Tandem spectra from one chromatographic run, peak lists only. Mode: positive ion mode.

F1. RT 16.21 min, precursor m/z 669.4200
- 651.5186:6
- 625.3523:6
- 611.3640:100
- 609.3466:7
- 595.4916:3
- 567.9600:3
- 553.2762:4
- 539.4030:4
- 519.3267:2
- 497.0881:2
- 439.2755:4
- 425.3223:3
- 381.2031:3
- 355.1032:3

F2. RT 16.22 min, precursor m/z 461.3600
- 452.9973:3
- 444.2509:2
- 443.1955:3
- 321.1866:25
- 307.1714:29
- 303.1349:79
- 301.9099:4
- 289.1072:100
- 166.9491:3
- 155.0740:59
- 149.0766:7
- 141.1115:76
- 113.1313:6
- 99.0883:45
- 85.1135:33

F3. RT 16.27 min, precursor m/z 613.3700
- 613.3743:2
- 557.3101:29
- 556.3077:6
- 501.2481:100
- 500.2447:46
- 499.2425:5
- 445.1851:10
- 444.1823:7

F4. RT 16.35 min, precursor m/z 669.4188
- 660.8092:6
- 637.3860:13
- 633.6495:5
- 613.5963:6
- 611.4553:100
- 610.7832:7
- 609.3266:14
- 598.3458:17
- 577.0749:8
- 551.2582:7
- 541.5049:11
- 539.3018:11
- 537.4431:7
- 523.3409:7
- 519.9764:9
- 479.5479:7
- 421.2354:7
- 365.2922:7
- 325.3054:7
- 309.2951:9
- 283.2710:10
- 207.1076:8

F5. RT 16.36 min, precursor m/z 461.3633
- 443.4139:3
- 401.1810:3
- 321.2064:28
- 307.1909:33
- 303.1777:77
- 302.2379:5
- 289.1270:100
- 155.1554:75
- 148.9956:8
- 141.1311:86
- 113.0860:10
- 99.0994:44

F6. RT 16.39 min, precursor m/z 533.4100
- 515.4470:86
- 514.5507:31
- 513.6067:4
- 347.2612:100
- 346.2440:57
- 345.2438:35
- 293.1852:27
- 292.2222:17
- 291.2105:13
- 275.2030:38
- 274.2111:27
- 273.1747:20
- 185.2034:5
- 167.2157:6
- 125.0888:5
- 112.1506:5
- 111.1038:14
- 97.1065:5

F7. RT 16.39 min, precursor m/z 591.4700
- 591.4707:100
- 574.5347:64
- 573.3620:94
- 555.0952:10
- 547.1714:14
- 533.4893:28
- 532.4292:35
- 531.0990:15
- 528.1538:5
- 517.3807:10
- 505.3584:7
- 503.4188:10
- 497.3933:6
- 495.3623:5
- 461.2574:17
- 459.0642:5
- 402.9371:6
- 391.3737:7
- 385.2709:8
- 327.2941:7
- 291.3438:5
- 195.1548:6

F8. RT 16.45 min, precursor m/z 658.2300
- 313.0967:5
- 312.1000:2
- 311.0988:5
- 239.0767:41
- 238.0807:30
- 237.0802:100
- 163.0610:6

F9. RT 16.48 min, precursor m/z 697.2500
- 680.5789:22
- 679.4568:100
- 678.4650:19
- 639.4706:21
- 638.7324:25
- 637.2104:56
- 634.5703:17
- 623.1311:18
- 612.2705:33
- 609.4615:22
- 599.7813:19
- 567.3239:19
- 553.5422:14
- 547.2738:19
- 511.3634:15
- 493.2522:19
- 481.2298:18
- 479.2862:15
- 469.3179:15
- 401.1663:82
- 383.2976:16
- 351.2266:15

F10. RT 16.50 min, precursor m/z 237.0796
- 220.1901:11
- 219.1418:100
- 218.2060:8
- 209.1965:6
- 205.2204:5
- 201.1288:8
- 195.1612:7
- 181.1682:5
- 179.1746:23
- 177.1288:14
- 175.1069:3
- 166.1768:7
- 139.1823:3
- 138.1107:12
- 123.1586:5
- 109.1222:7

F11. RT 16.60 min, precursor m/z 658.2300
- 313.0959:3
- 312.1027:2
- 311.0988:5
- 239.0768:42
- 238.0808:31
- 237.0802:100
- 163.0606:6

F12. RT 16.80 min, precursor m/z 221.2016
- 204.1992:7
- 203.2361:100
- 193.1894:11
- 179.1227:21
- 177.1695:7
- 175.1586:17
- 165.2085:7
- 161.2094:6
- 123.1350:10

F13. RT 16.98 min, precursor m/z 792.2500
- 774.6414:3
- 757.2416:21
- 743.1047:100
- 741.4179:3
- 727.2675:3
- 521.2078:7
- 520.2959:5
- 505.1807:22
- 504.1705:10
- 503.1917:9
- 447.1875:6
- 446.1884:4
- 445.3484:4
- 431.1231:12
- 430.2043:6
- 429.1952:7
- 373.0811:5
- 371.2231:4
- 357.1173:4
- 356.1978:3
- 281.0633:4
- 184.0654:4

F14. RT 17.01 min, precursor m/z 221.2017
- 204.0452:16
- 203.1063:100
- 179.1477:20
- 175.1945:21
- 164.9872:6
- 163.1918:22
- 162.0958:8
- 161.1320:23
- 151.0620:8
- 147.1126:5
- 137.1577:12
- 125.1672:5
- 123.1388:7
- 121.1523:7
- 113.1415:9
- 111.0510:8

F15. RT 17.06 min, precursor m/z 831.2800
- 818.2057:10
- 814.7444:12
- 813.4370:37
- 812.5778:10
- 796.0210:8
- 787.1758:15
- 785.5029:8
- 773.5517:13
- 772.6462:32
- 771.5796:100
- 770.8716:46
- 757.3670:6
- 746.0316:10
- 711.7242:20
- 701.6047:7
- 689.6381:9
- 681.3212:13
- 673.4009:7
- 385.1867:7
- 371.2783:8
- 311.3357:13
- 184.0881:12

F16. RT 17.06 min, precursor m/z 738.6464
- 371.2291:15
- 327.2026:5
- 283.1761:3
- 239.1501:3
- 221.1391:3
- 177.1128:29
- 133.0864:100
- 131.0708:3

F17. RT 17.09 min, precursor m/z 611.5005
- 555.3030:70
- 516.4121:3
- 499.2405:100
- 443.1779:11
- 438.9263:3
- 429.3871:3
- 411.1592:3
- 370.4342:3
- 357.1490:4
- 356.0692:4
- 355.0742:5
- 260.7669:3
- 256.2356:12
- 255.2323:16
- 179.0386:3
- 140.0741:3
- 123.0408:4

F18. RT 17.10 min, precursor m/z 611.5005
- 594.4514:7
- 593.2761:12
- 561.6913:2
- 556.0050:4
- 555.3226:100
- 553.1716:7
- 551.4626:8
- 537.4114:5
- 529.4890:2
- 527.1860:2
- 523.3298:3
- 499.3893:7
- 497.3586:2
- 482.3426:3
- 481.3426:6
- 479.3927:3
- 463.4270:3
- 395.3741:3
- 356.1376:6
- 355.1351:3
- 281.3046:2
- 256.2516:3

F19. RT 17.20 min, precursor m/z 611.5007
- 555.3051:25
- 499.2411:100
- 477.5835:3
- 460.4703:4
- 451.2314:3
- 443.1779:10
- 369.8311:3
- 355.0726:4
- 252.0730:3
- 155.9456:3
- 132.8717:3

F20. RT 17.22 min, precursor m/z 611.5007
- 594.5031:3
- 593.4935:13
- 581.4400:3
- 575.2664:2
- 569.3412:3
- 565.4579:3
- 555.3314:100
- 553.2321:5
- 551.2847:9
- 537.3436:3
- 530.0079:3
- 529.2399:3
- 527.1013:4
- 523.3280:4
- 499.3526:7
- 497.2757:3
- 481.2738:4
- 479.3907:2
- 439.3226:2
- 381.2449:2
- 356.0124:3
- 355.1719:2

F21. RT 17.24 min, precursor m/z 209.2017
- 192.1546:21
- 191.0769:100
- 182.1849:63
- 181.1254:6
- 166.9965:47
- 165.1015:3
- 163.1912:10
- 153.1559:11
- 152.1196:46
- 151.1084:8
- 149.0846:43
- 139.1219:34
- 138.0555:3
- 124.1627:8
- 113.1321:4

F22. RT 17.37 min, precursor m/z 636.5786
- 283.1759:76
- 239.1496:11
- 221.1392:2
- 195.1233:10
- 177.1126:34
- 151.0970:2
- 133.0863:100

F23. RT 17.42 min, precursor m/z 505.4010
- 461.7240:92
- 430.8155:86
- 361.1825:96
- 361.1392:78
- 360.0689:89
- 333.3448:100
- 321.1514:96
- 192.0170:80
- 110.0236:83

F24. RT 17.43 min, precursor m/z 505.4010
- 496.9177:100
- 491.2947:7
- 488.3401:50
- 487.3235:67
- 476.0779:6
- 471.4235:7
- 470.4004:14
- 469.4233:11
- 463.3428:6
- 459.7072:18
- 449.4916:10
- 447.2468:26
- 446.2470:20
- 445.1011:30
- 421.0868:8
- 420.1107:8
- 417.2968:13
- 403.6999:54
- 375.7635:8
- 349.0324:7
- 282.9446:7
- 281.2267:7

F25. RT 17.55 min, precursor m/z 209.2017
- 191.1252:100
- 177.1768:4
- 168.1371:5
- 167.1821:46
- 163.0981:16
- 153.1678:13
- 149.1052:55
- 124.0870:13
- 113.0835:7
- 100.1206:18

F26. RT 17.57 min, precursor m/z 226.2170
- 226.2204:100
- 209.1694:4
- 208.1282:10
- 198.1633:1
- 193.2118:1
- 185.1605:1
- 180.1660:2
- 169.1679:2
- 167.1692:26
- 166.0770:22
- 154.1579:1
- 152.0172:1
- 150.1687:6
- 141.1746:14
- 127.0683:1
- 114.1116:1
- 100.1285:15

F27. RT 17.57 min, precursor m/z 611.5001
- 555.3031:20
- 542.9756:3
- 499.2409:100
- 443.1765:11
- 356.0718:4
- 355.0718:5
- 267.1246:3
- 223.8115:3
- 195.9279:3
- 191.1178:3
- 139.0961:3

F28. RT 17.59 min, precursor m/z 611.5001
- 594.3890:11
- 593.2964:17
- 567.3135:6
- 556.0392:4
- 555.2963:100
- 553.3446:10
- 551.2872:16
- 537.3290:4
- 529.2371:4
- 523.2548:5
- 499.2861:6
- 481.2983:5
- 479.1709:4
- 453.5008:6
- 439.2994:5
- 409.2014:4
- 380.9821:5
- 356.0760:11
- 355.2395:8
- 349.0820:4
- 279.3496:4
- 277.2060:4

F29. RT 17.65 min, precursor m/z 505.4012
- 505.3954:100
- 496.9874:42
- 489.9037:4
- 488.2352:20
- 487.3578:31
- 473.4066:5
- 471.2723:6
- 469.4010:9
- 461.2952:3
- 449.3969:4
- 447.2861:14
- 446.0817:5
- 445.2605:13
- 431.2813:5
- 429.3989:3
- 421.1201:8
- 417.3829:8
- 407.0710:4
- 393.3344:3
- 375.1049:4
- 373.1996:4
- 319.1060:4

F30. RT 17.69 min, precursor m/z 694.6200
- 694.6213:9
- 327.2029:97
- 283.1763:11
- 239.1501:9
- 221.1393:7
- 195.1236:3
- 177.1129:36
- 133.0865:100

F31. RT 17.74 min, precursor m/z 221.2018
- 204.0857:8
- 203.1071:100
- 179.1311:16
- 177.1952:16
- 175.1743:15
- 164.1858:7
- 163.1944:26
- 162.0963:11
- 161.1615:27
- 149.1028:8
- 137.1154:6
- 113.0396:11
- 109.0291:6

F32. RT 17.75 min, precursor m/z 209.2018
- 209.2007:100
- 191.1197:30
- 182.1995:16
- 181.1362:2
- 167.0843:15
- 166.1901:2
- 153.1598:3
- 152.1603:14
- 151.1400:2
- 149.0477:12
- 139.1582:10
- 137.1629:1
- 113.1185:1

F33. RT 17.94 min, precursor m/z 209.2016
- 191.1097:100
- 182.2079:70
- 177.0335:3
- 167.1415:31
- 165.1003:3
- 153.1455:14
- 152.1927:39
- 151.1923:9
- 149.0597:45
- 135.1129:5
- 124.1272:16
- 121.0156:3
- 113.0796:4
- 111.1197:3
- 109.1070:3

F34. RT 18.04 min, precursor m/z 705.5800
- 186.0782:10
- 185.0775:26
- 184.0739:100

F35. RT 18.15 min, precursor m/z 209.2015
- 192.1483:30
- 191.0687:100
- 181.1645:9
- 177.1287:3
- 167.1249:35
- 166.1723:7
- 163.0721:7
- 153.1319:17
- 151.1348:9
- 150.0582:3
- 148.9906:38
- 139.0754:32
- 138.1732:3
- 137.1754:3
- 135.0285:6
- 125.0979:3
- 124.1390:13
- 121.1637:4

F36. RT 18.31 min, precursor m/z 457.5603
- 439.1893:4
- 397.1916:2
- 120.9791:100

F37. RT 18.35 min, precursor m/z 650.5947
- 283.1761:80
- 239.1500:11
- 221.1393:3
- 195.1235:11
- 177.1128:35
- 151.0972:3
- 133.0865:100

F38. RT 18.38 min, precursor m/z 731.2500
- 238.0808:8
- 237.0802:29
- 185.0776:13
- 184.0740:100

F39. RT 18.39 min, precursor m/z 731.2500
- 712.6727:2
- 682.2336:100
- 681.3472:16
- 238.0915:4
- 237.0797:8
- 185.0623:3
- 184.0723:18

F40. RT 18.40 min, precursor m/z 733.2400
- 684.2563:100
- 683.2461:23
- 239.0803:3
- 238.1014:3
- 237.1627:4
- 185.0764:6
- 184.0879:94

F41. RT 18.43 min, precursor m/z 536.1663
- 503.1093:4
- 415.0383:53
- 359.0300:11
- 355.0708:3
- 344.9775:17
- 341.0190:16
- 326.9668:11
- 299.0627:73
- 281.0522:100
- 239.0957:4
- 225.0436:3
- 223.0645:11
- 221.0852:15
- 167.0560:7
- 149.0454:47
- 147.0662:14

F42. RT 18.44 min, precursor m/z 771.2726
- 712.4334:15
- 711.4353:31
- 651.6539:7
- 550.4907:8
- 549.4888:17
- 497.5984:6
- 332.0070:6
- 314.1115:6
- 292.0794:7
- 290.7852:6
- 184.0738:66
- 162.9562:100
- 156.9194:6
- 124.8367:6
- 120.9862:6
- 116.1355:5

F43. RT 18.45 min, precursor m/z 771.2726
- 762.0468:2
- 712.5234:54
- 711.5172:100
- 641.5184:3
- 587.5305:4

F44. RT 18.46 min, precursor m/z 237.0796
- 220.2393:17
- 219.1201:100
- 201.1741:5
- 195.2039:12
- 193.1567:5
- 191.1878:7
- 181.2128:4
- 180.2320:5
- 179.0836:19
- 177.1991:14
- 173.0926:6
- 161.1819:6
- 152.1784:16
- 151.0378:4
- 138.1497:13
- 137.1520:5
- 104.0378:38

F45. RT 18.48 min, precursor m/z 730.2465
- 681.1320:100
- 237.0498:11
- 184.0727:12

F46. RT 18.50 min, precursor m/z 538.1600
- 417.0357:71
- 416.0383:12
- 415.0370:11
- 361.0269:14
- 346.9751:26
- 344.9770:11
- 343.0172:16
- 328.9643:18
- 326.9651:8
- 301.0599:73
- 300.0628:29
- 299.0624:65
- 283.0491:100
- 282.0524:36
- 281.0519:84
- 223.0657:13
- 221.0849:18
- 167.0559:11
- 151.0420:21
- 150.0441:12
- 149.0452:81
- 147.0660:18

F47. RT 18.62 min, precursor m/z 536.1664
- 415.0382:49
- 359.0295:11
- 355.0704:2
- 344.9778:21
- 341.0192:15
- 326.9672:14
- 299.0626:75
- 281.0521:100
- 239.0957:5
- 225.0435:4
- 223.0646:11
- 221.0853:15
- 167.0559:8
- 149.0454:56
- 147.0661:14

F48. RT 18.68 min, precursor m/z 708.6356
- 327.2025:38
- 283.1760:8
- 239.1498:7
- 221.1391:4
- 195.1232:3
- 177.1127:30
- 133.0864:100

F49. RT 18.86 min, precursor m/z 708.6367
- 327.2025:35
- 283.1758:7
- 239.1496:6
- 221.1389:4
- 195.1231:2
- 186.0782:5
- 185.0775:5
- 184.0739:13
- 177.1126:29
- 133.0863:100

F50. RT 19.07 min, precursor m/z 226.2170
- 209.2639:19
- 208.2122:32
- 184.2097:8
- 180.2125:8
- 169.2127:9
- 167.1859:100
- 166.1364:87
- 155.1419:8
- 150.1578:33
- 141.0354:53
- 128.0599:4
- 127.1263:7
- 126.1677:4
- 125.1401:2
- 124.1493:4
- 123.0947:17
- 100.1201:80

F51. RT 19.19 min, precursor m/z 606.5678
- 421.3429:19
- 407.3504:20
- 239.1511:100
- 177.1193:2
- 133.0765:5

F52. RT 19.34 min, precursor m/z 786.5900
- 727.5480:5
- 726.6693:2
- 656.4811:14
- 655.4397:4
- 186.0467:10
- 185.0048:23
- 184.0723:100

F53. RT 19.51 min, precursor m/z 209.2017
- 206.2644:3
- 192.2437:30
- 191.0815:100
- 167.0734:33
- 166.1790:9
- 163.1532:8
- 152.1532:43
- 151.1390:7
- 149.0743:39
- 139.1395:29
- 138.0877:4
- 125.1624:4
- 124.1120:13
- 121.1052:4
- 113.1027:3
- 100.1077:13

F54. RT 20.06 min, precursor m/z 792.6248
- 774.5851:5
- 733.5172:12
- 727.7334:2
- 670.0085:2
- 651.5401:3
- 609.5243:7
- 587.5383:7
- 535.9429:2
- 504.3483:5
- 478.3315:11
- 432.6742:2
- 264.2689:3
- 263.9327:2
- 262.2541:12
- 184.0739:100
- 146.9821:8
- 143.9165:2
- 135.0910:2
- 125.0004:3
- 104.1072:27

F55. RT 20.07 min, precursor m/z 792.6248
- 792.6133:59
- 780.3256:4
- 775.7928:9
- 774.6852:61
- 763.1732:16
- 762.4081:17
- 756.7719:5
- 753.6282:26
- 734.6068:22
- 733.6017:100
- 732.4902:4
- 664.9466:4
- 664.1607:11
- 651.4052:22
- 630.7667:6
- 612.7386:12
- 504.4437:11
- 479.4649:3
- 478.3571:18
- 262.2538:3
- 237.0601:4
- 184.0637:20

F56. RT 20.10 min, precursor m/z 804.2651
- 755.2354:100
- 754.6154:15
- 533.1765:2
- 311.0786:2
- 237.0452:16

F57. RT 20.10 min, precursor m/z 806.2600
- 313.0962:3
- 312.1001:3
- 311.0989:5
- 239.0765:29
- 238.0806:26
- 237.0801:100
- 223.0643:3
- 163.0607:3

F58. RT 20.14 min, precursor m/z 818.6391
- 801.6440:3
- 800.7159:3
- 782.7920:4
- 760.6196:100
- 759.9854:7
- 504.3357:3
- 311.3423:7
- 283.3124:13
- 281.2801:8
- 253.2634:2

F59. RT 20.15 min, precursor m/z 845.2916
- 827.7083:16
- 815.3182:8
- 812.8506:8
- 798.6592:9
- 786.5229:11
- 785.6629:53
- 784.6385:94
- 782.6194:10
- 774.6683:45
- 760.7092:19
- 753.6296:8
- 588.2961:18
- 562.4688:18
- 506.3875:9
- 505.4606:25
- 504.3867:74
- 480.4534:14
- 479.3890:20
- 478.4023:46
- 310.3470:15
- 309.2267:100
- 281.3245:60

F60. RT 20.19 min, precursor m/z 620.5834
- 239.1498:75
- 195.1233:11
- 177.1127:18
- 151.0970:12
- 133.0864:100

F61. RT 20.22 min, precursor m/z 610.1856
- 418.9965:6
- 415.0382:10
- 400.9858:20
- 355.0710:100
- 344.9775:6
- 326.9668:4
- 299.0626:19
- 285.0107:38
- 281.0522:25
- 266.9998:16
- 239.0959:13
- 225.0435:3
- 221.0851:39
- 167.0561:3
- 149.0454:21
- 147.0662:6

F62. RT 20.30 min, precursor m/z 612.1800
- 417.0356:12
- 402.9838:19
- 400.9857:5
- 357.0687:100
- 356.0717:37
- 355.0709:60
- 301.0601:9
- 300.0630:5
- 299.0622:10
- 287.0078:15
- 286.0108:7
- 285.0106:20
- 283.0492:13
- 282.0532:7
- 281.0520:14
- 268.9967:6
- 266.9996:7
- 239.0961:11
- 223.0814:14
- 222.0857:8
- 221.0850:30
- 149.0453:20

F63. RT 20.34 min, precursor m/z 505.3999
- 497.0215:28
- 488.5121:42
- 487.4026:29
- 473.5627:3
- 470.2954:3
- 469.2761:5
- 447.3704:9
- 446.4351:7
- 445.2759:17
- 444.1670:4
- 443.2688:6
- 431.3614:4
- 375.2372:3
- 364.4016:5
- 320.2744:57
- 319.3127:49
- 306.2984:10
- 305.3068:11
- 292.3369:7
- 291.3161:11
- 152.1802:23
- 151.0491:100

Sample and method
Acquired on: LTQ Velos ETD
Sample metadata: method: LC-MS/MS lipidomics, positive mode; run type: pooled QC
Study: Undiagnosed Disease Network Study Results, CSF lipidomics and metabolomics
